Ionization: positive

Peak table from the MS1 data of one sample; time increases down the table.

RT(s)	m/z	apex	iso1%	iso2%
941	528.549	2.1e1	-	-
941	514.550	1.6e1	-	-
942	223.989	5.1e1	-	-
942	602.566	4.7e1	-	-
942	508.483	3.5e1	-	-
942	586.529	3.1e1	-	-
942	647.622	2.9e1	-	-
942	497.488	2.1e1	-	-
942	712.656	1.7e1	-	-
942	380.337	1.5e1	-	-
942	543.458	1.0e1	-	-
942	624.633	4.2e1	-	-
942	663.648	2.9e1	-	-
942	575.528	2.8e1	-	-
942	147.942	1.1e1	-	-
942	711.650	1.0e1	-	-
943	635.629	2.8e1	-	-
943	506.457	2.2e1	-	-
943	716.703	2.2e1	45	-
943	340.341	1.1e1	-	-
943	178.987	9.1e0	-	-
943	588.539	5.0e1	-	-
943	534.499	4.3e1	52	-
943	629.578	1.8e1	-	-
943	484.477	1.8e1	-	-
943	612.486	1.7e1	-	-
943	124.964	7.2e0	-	-
944	636.637	4.2e1	-	-
944	632.615	4.1e1	58	-
944	138.976	3.2e1	-	-
944	637.648	2.9e1	-	-
944	498.502	2.7e1	-	-
944	670.620	2.3e1	-	-
944	579.568	4.3e1	-	-
944	284.911	3.9e1	-	-
944	662.647	3.5e1	-	-
944	142.991	3.4e1	-	-
944	525.514	3.3e1	-	-
944	165.988	2.8e1	-	-
944	521.488	2.2e1	-	-
944	927.222	1.9e1	-	-
944	505.433	1.4e1	-	-
945	582.593	4.9e1	-	-
945	146.982	3.4e1	-	-
945	678.679	2.9e1	-	-
945	313.898	1.6e1	-	-
945	458.476	1.3e1	-	-
945	183.955	9.1e0	-	-
945	565.544	4.3e1	-	-
945	563.530	3.5e1	-	-
945	595.590	3.4e1	-	-
945	631.590	2.4e1	-	-
945	470.470	1.9e1	-	-
945	443.317	1.7e1	-	-
945	613.538	1.7e1	-	-
945	528.539	1.6e1	-	-
945	707.710	1.0e1	-	-
946	586.528	3.5e1	-	-
946	565.554	4.3e1	-	-
946	672.633	3.7e1	-	-
946	570.577	2.9e1	-	-
946	102.087	1.3e1	-	-
946	545.483	1.3e1	-	-
946	457.347	1.2e1	-	-
947	663.674	2.7e1	-	-
947	599.507	1.8e1	-	-
947	499.501	1.5e1	-	-
947	636.646	5.0e1	-	-
947	526.533	4.9e1	43	-
947	589.542	3.3e1	-	-
947	520.492	3.2e1	-	-
947	661.631	2.9e1	-	-
947	665.669	2.1e1	-	-
947	518.462	2.0e1	-	-
947	530.461	2.0e1	-	-
947	138.979	1.9e1	-	-
947	728.693	1.6e1	-	-
948	614.547	4.1e1	-	-
948	644.608	3.5e1	-	-
948	546.491	3.1e1	-	-
948	605.579	3.0e1	-	-
948	609.609	4.1e1	-	-
948	591.556	3.7e1	-	-
948	579.556	3.4e1	-	-
948	532.486	3.1e1	-	-
948	494.473	3.0e1	-	-
948	115.963	2.7e1	-	-
948	533.478	2.2e1	-	-
948	399.307	1.8e1	-	-
948	422.323	1.7e1	-	-
948	928.249	1.5e1	-	-
948	424.365	1.3e1	-	-
948	140.959	1.3e1	-	-
948	445.321	1.2e1	-	-
949	223.984	4.7e1	-	-
949	674.644	3.6e1	-	-
949	357.260	2.8e1	-	-
949	657.596	2.1e1	-	-
949	500.511	1.7e1	-	-
949	114.014	1.6e1	-	-
